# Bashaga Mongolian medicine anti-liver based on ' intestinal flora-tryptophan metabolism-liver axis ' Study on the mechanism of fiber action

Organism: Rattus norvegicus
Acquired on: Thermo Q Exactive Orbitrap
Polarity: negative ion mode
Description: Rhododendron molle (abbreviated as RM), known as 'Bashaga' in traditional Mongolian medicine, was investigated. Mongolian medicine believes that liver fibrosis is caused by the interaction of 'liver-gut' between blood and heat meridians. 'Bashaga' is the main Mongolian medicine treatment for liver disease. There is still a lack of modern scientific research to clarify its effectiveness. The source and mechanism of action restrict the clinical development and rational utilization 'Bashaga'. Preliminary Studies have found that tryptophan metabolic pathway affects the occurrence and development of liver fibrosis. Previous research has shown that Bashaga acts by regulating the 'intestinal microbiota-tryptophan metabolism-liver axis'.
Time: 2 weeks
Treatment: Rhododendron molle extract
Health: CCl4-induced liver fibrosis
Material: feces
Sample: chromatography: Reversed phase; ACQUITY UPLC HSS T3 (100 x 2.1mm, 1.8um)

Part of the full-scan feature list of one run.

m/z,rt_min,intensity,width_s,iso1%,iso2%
138.906,1.92,2.9e4,26,-,-
191.946,1.95,3.4e5,69,-,-
225.926,1.95,2.9e5,52,-,-
207.918,1.95,1.8e5,56,-,-
192.958,1.95,6.2e4,45,-,-
200.850,1.95,5.8e4,54,-,-
192.928,1.95,5.7e4,65,-,-
152.894,1.95,5.6e4,26,-,-
247.833,1.95,5.5e4,9,-,-
205.860,1.95,5.5e4,52,-,-
228.846,1.95,5.2e4,9,-,-
209.918,1.95,3.7e4,61,-,-
295.831,1.95,3.2e4,9,-,-
120.898,1.95,2.7e4,54,-,-
213.874,1.95,2.7e4,32,-,-
242.943,1.95,2.5e4,22,-,-
250.858,1.95,2.4e4,30,-,-
196.884,1.99,1.2e5,73,-,-
324.846,1.99,7.9e4,35,-,-
197.889,1.99,6.5e4,48,-,-
241.882,1.99,6.3e4,52,-,-
180.912,1.99,5.8e4,71,-,-
214.892,1.99,5.7e4,35,-,-
263.877,1.99,5.1e4,65,-,-
308.864,1.99,4.5e4,32,-,-
217.854,1.99,4.3e4,54,-,-
159.886,1.99,3.9e4,56,-,-
245.904,1.99,3.9e4,32,-,-
172.863,1.99,3.6e4,50,-,-
161.893,1.99,3.5e4,61,-,-
163.950,1.99,3.1e4,41,-,-
251.890,1.99,3.1e4,32,-,-
310.857,1.99,2.9e4,32,-,-
170.941,1.99,2.9e4,41,-,-
295.905,1.99,2.7e4,30,-,-
314.817,1.99,2.6e4,30,-,-
114.950,1.99,2.5e4,37,-,-
190.928,2.03,4.3e5,71,-,-
320.886,2.03,1.3e5,56,-,-
224.908,2.03,1.2e5,43,-,-
198.936,2.03,7.3e4,54,-,-
188.858,2.03,5.8e4,52,-,-
165.843,2.03,3.8e4,28,-,-
250.908,2.03,2.9e4,26,-,-
173.862,2.03,2.9e4,48,-,-
220.873,2.03,2.8e4,45,-,-
102.947,2.06,1.5e5,69,-,-
327.561,2.06,1.2e5,11,-,-
224.921,2.06,1.1e5,52,-,-
291.884,2.06,8.5e4,39,-,-
246.886,2.06,8.5e4,71,-,-
226.909,2.06,6.9e4,41,-,-
188.912,2.06,5.6e4,48,-,-
309.856,2.06,5.4e4,47,-,-
193.952,2.06,4.5e4,41,-,-
178.915,2.06,4.4e4,35,-,-
230.882,2.06,4.1e4,43,-,-
189.870,2.06,4.1e4,32,-,-
228.904,2.06,3.5e4,52,-,-
185.892,2.06,3.3e4,26,-,-
321.904,2.06,3.2e4,32,-,-
303.887,2.06,3.2e4,28,-,-
232.939,2.06,3.1e4,15,-,-
297.733,2.06,3.0e4,26,-,-
366.776,2.06,2.9e4,26,-,-
339.757,2.06,2.8e4,22,-,-
118.997,2.06,2.6e4,43,-,-
232.897,2.06,2.5e4,48,-,-
214.859,2.06,2.4e4,24,-,-
307.856,2.10,2.4e5,52,-,-
276.868,2.10,2.2e5,32,-,-
133.013,2.10,1.7e5,17,-,-
209.833,2.10,1.1e5,32,-,-
187.941,2.10,9.0e4,80,-,-
278.865,2.10,8.0e4,30,-,-
244.897,2.10,6.6e4,41,-,-
261.875,2.10,6.6e4,35,-,-
152.894,2.10,6.2e4,9,-,-
262.858,2.10,6.1e4,50,-,-
297.827,2.10,5.7e4,35,-,-
304.915,2.10,5.0e4,63,-,-
175.968,2.10,4.6e4,48,-,-
116.923,2.10,4.4e4,56,-,-
290.854,2.10,3.8e4,48,-,-
338.859,2.10,3.6e4,52,-,-
154.932,2.10,3.6e4,48,-,-
305.861,2.10,3.5e4,52,-,-
288.937,2.10,3.4e4,17,-,-
196.926,2.10,3.3e4,41,-,-
296.810,2.10,3.2e4,26,-,-
437.814,2.10,2.8e4,13,-,-
129.866,2.10,2.7e4,28,-,-
216.889,2.10,2.6e4,26,-,-
251.822,2.10,2.6e4,43,-,-
184.933,2.10,2.6e4,32,-,-
248.922,2.10,2.5e4,26,-,-
341.754,2.10,2.5e4,19,-,-
259.878,2.13,1.9e5,30,-,-
247.892,2.13,1.6e5,41,14,49
127.869,2.13,1.5e5,50,-,-
